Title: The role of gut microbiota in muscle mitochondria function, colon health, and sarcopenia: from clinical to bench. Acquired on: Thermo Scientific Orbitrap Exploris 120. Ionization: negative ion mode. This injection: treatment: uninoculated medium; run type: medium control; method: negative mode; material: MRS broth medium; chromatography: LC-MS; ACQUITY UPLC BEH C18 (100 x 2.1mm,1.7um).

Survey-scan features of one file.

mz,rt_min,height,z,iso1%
736.4,4.77,6.1e4,-,-
812.9,4.78,1.6e5,-,-
159.0,4.78,1.4e5,-,-
813.3,4.78,1.4e5,-,-
377.2,4.78,9.4e4,-,-
717.4,4.79,2.2e5,-,-
871.3,4.79,1.6e5,-,-
870.8,4.79,1.4e5,1,69
895.4,4.79,7.0e4,-,-
123.1,4.79,4.5e4,-,-
317.1,4.80,9.1e5,1,11
271.1,4.80,5.9e5,-,-
891.4,4.80,1.7e5,1,39
554.3,4.80,1.6e5,-,-
115.0,4.80,1.2e5,-,-
655.4,4.80,1.1e5,-,-
829.5,4.80,9.4e4,-,-
894.4,4.80,6.7e4,-,-
169.1,4.80,6.5e4,-,-
402.2,4.80,5.2e4,-,-
227.1,4.80,4.5e4,-,-
521.3,4.81,1.7e6,1,25
347.2,4.81,9.7e5,1,13
156.1,4.81,8.3e5,1,9
695.4,4.81,8.3e5,1,36
114.1,4.81,3.7e5,-,-
967.5,4.81,3.2e5,1,37
124.0,4.81,2.9e5,-,-
793.4,4.81,1.5e5,-,-
869.6,4.81,1.3e5,-,-
902.4,4.81,9.3e4,1,82
1043.6,4.81,5.4e4,-,-
445.2,4.82,8.0e5,1,16
530.3,4.82,1.9e5,-,-
469.2,4.82,1.9e5,-,-
1065.5,4.82,1.1e5,1,41
581.3,4.82,9.7e4,-,-
584.3,4.82,7.5e4,-,-
161.0,4.83,1.0e6,-,-
255.2,4.83,4.2e5,-,-
